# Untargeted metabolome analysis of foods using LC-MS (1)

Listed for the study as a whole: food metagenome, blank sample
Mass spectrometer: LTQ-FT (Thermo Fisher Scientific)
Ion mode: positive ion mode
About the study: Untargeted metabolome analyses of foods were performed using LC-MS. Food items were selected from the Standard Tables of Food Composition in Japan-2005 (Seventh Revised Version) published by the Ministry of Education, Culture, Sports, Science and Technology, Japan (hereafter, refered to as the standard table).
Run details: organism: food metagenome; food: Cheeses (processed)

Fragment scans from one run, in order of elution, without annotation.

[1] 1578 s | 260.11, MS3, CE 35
m/z	86.049	129.999	147.018	225.157	226.113	242.103	243.142
Rel. Int.	3	9	82	11	2	33	100

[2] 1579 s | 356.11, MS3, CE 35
m/z	130.033	147.929	180.948	209.049	309.938	338.189
Rel. Int.	10	100	2	21	5	55

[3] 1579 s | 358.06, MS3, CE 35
m/z	245.015	298.090	313.096	329.960	340.289
Rel. Int.	100	5	5	15	10

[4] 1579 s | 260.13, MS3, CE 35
m/z	85.885	130.009	146.986	225.129	226.163	243.014	247.700
Rel. Int.	5	4	100	11	4	89	2

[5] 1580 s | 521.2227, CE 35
m/z	356.112
Rel. Int.	100

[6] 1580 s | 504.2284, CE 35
m/z	146.925	147.945	218.162	243.160	244.933	246.064	260.151	261.143	312.976	329.820	331.047	340.263	341.197	358.046	359.056	469.204	470.295	486.469	487.242	488.176
Rel. Int.	18	4	2	3	34	16	57	43	2	4	7	2	3	67	100	9	7	16	42	6

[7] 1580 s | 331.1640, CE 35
m/z	119.965	130.099	132.001	149.161	166.090	183.219	197.858	200.039	217.025	225.157	242.252	243.125	285.279	287.174	303.044	308.230	313.322	319.165	322.118
Rel. Int.	8	3	5	4	100	4	2	7	8	3	5	2	8	6	4	3	28	8	22

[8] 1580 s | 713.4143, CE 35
m/z	244.089	357.238	358.338	546.607	547.439	548.388
Rel. Int.	4	100	7	2	5	4

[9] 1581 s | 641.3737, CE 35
m/z	221.161	224.237	235.221	242.299	251.170	263.253	343.293	344.324	351.342	361.320	362.371	364.279	379.323	382.258	400.311	458.356	476.218	513.286	523.356	605.607	606.464	623.571	624.502
Rel. Int.	8	5	7	2	8	6	11	3	7	51	10	25	100	36	28	3	4	11	3	3	4	8	4

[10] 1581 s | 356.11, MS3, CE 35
m/z	129.956	147.902	209.058	226.933	310.066	338.256
Rel. Int.	17	100	21	3	2	49

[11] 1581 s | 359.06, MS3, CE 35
m/z	200.225	245.056	246.100	298.932	313.965	323.356	330.991	340.341	341.204
Rel. Int.	2	80	100	7	8	4	18	4	27

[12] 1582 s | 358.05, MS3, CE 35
m/z	245.004	298.006	312.596	330.025	340.159
Rel. Int.	100	9	11	35	4

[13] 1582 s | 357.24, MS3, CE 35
m/z	129.980	146.863	182.970	211.062	244.157	340.239
Rel. Int.	6	16	7	38	100	3

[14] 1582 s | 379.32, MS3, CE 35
m/z	221.085	224.271	231.458	242.121	248.340	251.187	279.185	343.415	344.259	351.378	361.299	362.353
Rel. Int.	25	5	3	2	4	12	3	4	3	13	100	31

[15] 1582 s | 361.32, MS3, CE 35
m/z	231.127	233.087	276.431	316.370	326.295	343.346	344.393
Rel. Int.	3	29	3	3	4	100	22

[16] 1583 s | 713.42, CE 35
m/z	244.115	357.245	358.144	379.336	547.151	548.254
Rel. Int.	7	100	5	2	7	4

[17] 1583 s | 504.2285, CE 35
m/z	146.989	148.098	243.106	244.982	246.055	260.142	261.155	329.833	330.911	340.113	358.116	359.122	468.225	469.225	470.318	486.218	487.265	488.213
Rel. Int.	13	2	5	32	12	75	26	7	3	3	100	44	2	6	4	34	26	3

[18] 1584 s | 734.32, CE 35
m/z	326.245	328.222	346.218	358.097	378.186	379.317	412.191	439.221	441.191	457.088	475.223	504.267	525.204	534.398	542.144	552.218	560.448	570.214	588.192	680.418	698.379	699.475	715.749	716.425
Rel. Int.	4	3	7	12	2	7	3	4	4	15	10	3	4	3	5	18	9	73	100	3	8	3	9	12

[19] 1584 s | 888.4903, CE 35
m/z	442.223	447.271	459.266	492.187	502.150	516.398	520.271	546.305	587.332	605.518	613.485	630.417	631.365	647.382	648.365	680.347	697.724	698.524	714.814	715.545	716.447	733.463	734.410	751.555	852.513	853.630	870.554	871.521
Rel. Int.	5	13	5	7	5	5	4	8	10	20	6	5	5	37	6	8	7	22	4	40	29	100	4	52	9	13	94	35

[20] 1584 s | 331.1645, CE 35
m/z	148.948	185.782	218.234	223.164	225.263	243.127	302.798	311.232	313.046	321.861
Rel. Int.	48	30	53	11	26	46	14	63	100	75

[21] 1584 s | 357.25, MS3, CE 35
m/z	129.968	146.982	183.068	210.953	227.001	244.171	295.061	312.384	339.089	340.184
Rel. Int.	8	21	12	43	3	100	3	3	5	6

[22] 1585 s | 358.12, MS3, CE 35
m/z	245.040	298.186	312.927	329.352	330.025	340.128
Rel. Int.	100	8	8	5	13	11

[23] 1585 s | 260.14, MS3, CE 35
m/z	86.149	130.061	131.284	147.001	225.070	226.166	242.201	243.167
Rel. Int.	3	5	3	74	12	4	21	100

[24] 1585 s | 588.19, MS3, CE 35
m/z	243.218	280.961	312.236	325.990	328.210	344.267	346.077	358.230	376.210	437.165	441.174	455.408	457.067	459.234	475.120	534.381	542.232	552.220	560.292	570.226
Rel. Int.	2	3	2	4	2	3	17	23	3	4	7	3	6	3	4	8	8	34	6	100

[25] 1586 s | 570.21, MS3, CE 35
m/z	242.950	245.230	307.778	326.133	328.352	346.060	356.250	358.235	359.323	394.466	410.930	423.406	439.316	441.337	457.020	484.927	497.067	524.613	525.344	526.338	534.365	542.272	552.202	553.225
Rel. Int.	2	4	3	2	13	13	5	28	4	2	4	7	4	6	21	2	3	4	5	4	22	21	100	4

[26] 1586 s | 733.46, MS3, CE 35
m/z	292.026	296.378	336.158	352.285	370.019	424.849	432.280	436.139	442.549	454.327	471.485	492.432	516.462	530.665	536.528	587.514	597.578	605.392	616.392	632.364	634.331	643.317	671.656	688.490	689.589	698.423	715.436	716.570
Rel. Int.	5	4	5	3	9	3	4	4	6	9	4	4	3	3	6	9	4	20	3	6	5	3	5	10	11	44	53	100

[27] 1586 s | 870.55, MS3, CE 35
m/z	304.417	379.198	405.477	474.351	480.510	489.114	507.565	526.457	561.659	591.512	611.410	629.273	690.288	700.365	712.726	715.249	733.620	752.499	757.602	767.372	785.588	803.415	817.664	826.437	834.857	835.496	852.598	853.615
Rel. Int.	8	13	18	10	10	8	11	6	22	13	43	32	17	9	16	26	57	24	19	18	34	17	12	75	25	22	100	59

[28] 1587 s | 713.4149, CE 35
m/z	244.280	357.193	358.240	548.262
Rel. Int.	6	100	3	2

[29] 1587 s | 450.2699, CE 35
m/z	129.040	130.009	140.994	146.920	169.152	186.127	187.179	204.124	219.144	230.094	231.153	247.052	304.245	316.164	322.077	333.173	343.347	348.761	351.247	414.226	415.391	431.257	432.380	434.419
Rel. Int.	7	2	3	7	4	36	4	100	10	3	4	29	14	2	5	7	3	2	65	8	46	13	15	3

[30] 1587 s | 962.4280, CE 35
m/z	411.268	429.242	447.299	462.202	480.169	498.265	516.241	548.391	599.363	605.449	635.391	660.465	678.214	696.397	714.413	743.326	761.329	778.831	779.522	797.319	815.367	863.482	864.449	890.387	908.497	925.935	926.580	944.456
Rel. Int.	10	12	100	10	29	19	18	11	8	3	7	4	11	14	4	10	12	6	36	18	12	30	15	9	50	4	32	17

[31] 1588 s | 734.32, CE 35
m/z	260.123	326.334	346.308	358.179	379.330	412.046	439.284	441.286	457.205	475.118	504.330	534.266	542.210	551.717	552.363	560.353	570.294	588.224	698.414	699.312	715.406	716.337	717.468
Rel. Int.	3	2	6	8	6	2	3	4	17	13	6	5	3	2	10	12	61	100	7	3	5	17	3

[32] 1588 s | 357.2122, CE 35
m/z	130.004	146.950	148.000	183.037	184.039	211.030	212.079	244.118	245.123	339.363	340.195	341.236
Rel. Int.	9	25	3	10	3	40	11	100	26	2	7	4

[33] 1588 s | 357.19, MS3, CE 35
m/z	129.957	147.047	183.122	210.987	244.157	339.320	340.271
Rel. Int.	9	23	15	48	100	2	12

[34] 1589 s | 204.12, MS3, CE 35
m/z	84.038	129.014	141.072	158.168	168.085	168.959	186.062	187.092
Rel. Int.	3	25	9	2	4	9	100	28

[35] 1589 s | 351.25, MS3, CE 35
m/z	119.973	129.071	130.105	147.093	169.083	177.228	186.114	204.078	204.696	223.230	288.329	299.415	316.308	333.212
Rel. Int.	3	49	37	79	2	4	39	100	5	6	11	12	38	42

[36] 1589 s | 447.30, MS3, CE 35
m/z	168.024	170.094	171.161	181.130	199.125	202.882	231.123	249.114	282.178	300.190	318.186	332.155	350.316	359.264	360.035	385.317	411.246	429.289
Rel. Int.	2	2	4	5	6	3	33	44	15	11	6	10	6	5	2	8	100	58

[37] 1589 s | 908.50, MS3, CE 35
m/z	411.378	530.269	533.468	582.538	599.537	642.384	660.141	710.561	743.396	761.554	846.629	864.364	872.675	890.312
Rel. Int.	100	6	6	46	27	23	43	5	11	14	33	10	67	51

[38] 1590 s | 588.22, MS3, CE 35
m/z	285.087	297.883	326.215	328.144	346.214	358.192	437.265	439.266	441.313	455.039	457.136	459.317	485.618	534.389	542.279	552.323	560.482	570.315
Rel. Int.	4	2	6	2	19	23	5	4	5	3	7	2	2	4	6	23	2	100

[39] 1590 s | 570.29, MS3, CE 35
m/z	225.236	245.065	298.295	308.242	326.182	328.045	338.570	339.686	346.168	358.105	374.073	393.291	396.186	412.331	421.281	423.329	437.146	439.244	441.386	455.095	457.183	483.172	507.309	524.161	525.251	534.200	542.253	552.265
Rel. Int.	2	8	2	7	5	9	2	2	15	18	3	2	2	2	2	9	4	7	7	3	41	4	3	14	14	13	7	100

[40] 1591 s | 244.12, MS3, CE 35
m/z	129.992	146.966	198.189	226.070	227.063
Rel. Int.	14	100	3	7	93

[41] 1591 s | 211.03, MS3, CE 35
m/z	125.946	167.127	183.105
Rel. Int.	8	5	100

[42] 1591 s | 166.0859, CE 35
m/z	119.922	148.929
Rel. Int.	100	9

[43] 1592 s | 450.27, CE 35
m/z	129.076	130.071	146.972	169.071	186.070	187.104	204.119	219.201	247.098	304.214	322.269	333.127	343.148	351.215	414.413	415.324	431.325	432.348
Rel. Int.	7	2	4	4	36	6	100	16	25	13	5	6	4	55	4	48	4	14

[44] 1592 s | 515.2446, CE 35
m/z	302.131
Rel. Int.	100

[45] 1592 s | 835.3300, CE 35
m/z	455.430	524.430	542.415	582.342	622.316	719.475	720.441	737.436	817.403	818.387
Rel. Int.	3	3	4	15	2	9	9	100	4	4

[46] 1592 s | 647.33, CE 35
m/z	230.142	317.213	329.215	347.144	394.239	411.231	429.228	430.350	448.314	480.339	481.235	498.268	499.366	516.254	585.379	594.304	611.325	612.350	629.377	630.404
Rel. Int.	4	3	2	5	6	15	14	11	23	3	4	20	5	47	3	4	14	9	100	9

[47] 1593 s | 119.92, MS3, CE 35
m/z	93.049	102.988
Rel. Int.	100	23

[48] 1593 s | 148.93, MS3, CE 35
m/z	130.866
Rel. Int.	100

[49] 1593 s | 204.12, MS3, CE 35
m/z	84.044	129.073	141.024	168.907	186.061	187.141
Rel. Int.	13	56	14	10	100	42

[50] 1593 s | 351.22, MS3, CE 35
m/z	111.094	119.914	127.175	129.055	130.169	147.058	186.064	187.396	204.095	204.787	206.082	218.202	231.163	288.366	315.392	316.266	333.143
Rel. Int.	3	3	5	87	49	90	24	6	100	3	4	4	4	7	16	16	21

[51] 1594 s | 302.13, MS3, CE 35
m/z	109.241	126.868	129.760	147.907	155.018	173.208	186.897	205.010	256.228	284.123
Rel. Int.	3	8	6	11	100	3	5	70	13	63
